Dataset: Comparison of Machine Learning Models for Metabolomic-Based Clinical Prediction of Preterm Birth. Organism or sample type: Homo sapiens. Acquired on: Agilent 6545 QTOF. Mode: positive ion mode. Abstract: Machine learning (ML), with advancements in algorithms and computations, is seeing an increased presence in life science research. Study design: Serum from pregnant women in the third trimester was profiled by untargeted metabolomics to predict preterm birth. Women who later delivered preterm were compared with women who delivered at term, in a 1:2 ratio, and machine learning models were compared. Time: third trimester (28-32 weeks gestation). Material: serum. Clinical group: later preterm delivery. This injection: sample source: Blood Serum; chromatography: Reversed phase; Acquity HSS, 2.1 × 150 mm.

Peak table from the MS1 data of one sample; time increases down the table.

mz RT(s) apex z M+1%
73.532 44 2.4e3 - -
91.014 45 4.7e3 - -
126.999 45 2.3e3 1 16
157.083 45 1.5e3 - -
168.025 45 1.3e3 - -
151.949 45 7.2e2 - -
66.018 45 1.8e3 - -
68.982 45 1.6e3 - -
149.953 45 1.3e3 - -
82.014 45 7.6e2 - -
130.086 46 3.8e3 - -
309.164 46 2.0e3 - -
133.097 46 1.9e3 - -
116.070 46 1.6e3 - -
146.080 46 9.1e2 - -
204.957 46 1.4e3 - -
310.186 46 9.1e2 - -
340.930 47 9.1e2 - -
272.943 47 1.9e3 - -
243.940 47 9.5e2 - -
408.917 47 8.7e2 - -
189.160 48 2.5e3 - -
156.076 48 1.9e3 - -
287.069 48 8.9e2 - -
327.050 48 2.5e3 - -
259.063 48 1.2e3 - -
169.095 49 2.0e3 - -
177.060 49 1.2e3 - -
212.040 49 7.2e2 - -
200.040 49 8.4e2 - -
906.823 49 4.9e3 1 10
974.810 49 3.1e3 1 13
446.885 49 1.9e3 - -
378.898 49 1.8e3 - -
668.867 49 1.5e3 - -
736.854 49 1.4e3 - -
310.911 49 1.2e3 - -
804.842 49 1.2e3 - -
514.873 49 1.1e3 - -
872.829 49 9.6e2 - -
106.950 49 9.3e2 - -
600.879 49 8.9e2 - -
718.834 49 7.8e2 - -
940.815 49 7.8e2 - -
582.860 49 7.4e2 - -
650.847 49 7.2e2 - -
448.177 50 2.7e3 - -
174.937 50 9.7e2 - -
221.018 50 4.0e3 - -
454.201 50 1.1e3 - -
420.883 50 5.6e3 - -
488.870 50 3.4e3 - -
556.858 50 2.9e3 - -
624.845 50 2.7e3 - -
692.832 50 2.2e3 - -
354.893 50 1.4e3 - -
490.868 50 9.1e2 - -
352.896 51 4.5e3 - -
410.855 51 2.1e3 - -
232.896 51 1.6e3 - -
284.909 51 1.5e3 - -
412.851 51 1.4e3 - -
478.841 51 1.3e3 - -
546.828 51 1.3e3 - -
614.816 51 1.1e3 - -
553.166 51 9.9e2 - -
480.838 51 8.9e2 - -
548.825 51 7.9e2 - -
484.052 51 2.5e3 1 13
342.867 51 1.2e3 - -
552.039 51 8.9e2 - -
344.864 51 8.4e2 - -
468.813 51 7.1e2 - -
274.880 51 1.1e3 - -
400.826 51 8.5e2 - -
364.052 52 1.6e3 - -
402.822 52 8.1e2 - -
206.893 53 3.1e3 - -
208.891 53 1.8e3 - -
266.848 53 1.0e3 - -
200.068 53 9.8e2 - -
264.851 53 8.6e2 - -
392.793 53 7.5e2 - -
287.243 53 1.6e3 - -
382.765 53 7.5e2 - -
152.022 54 2.1e3 - -
137.048 54 1.6e3 - -
98.058 54 1.4e3 - -
249.105 54 1.2e3 - -
383.114 54 3.0e3 - -
219.026 54 2.0e3 - -
106.086 54 8.7e2 - -
60.080 54 8.4e2 - -
299.243 54 7.8e2 - -
151.144 54 7.4e2 - -
90.091 55 2.6e3 - -
314.778 55 1.8e3 - -
374.733 55 1.3e3 - -
430.695 55 1.3e3 - -
316.775 55 1.2e3 - -
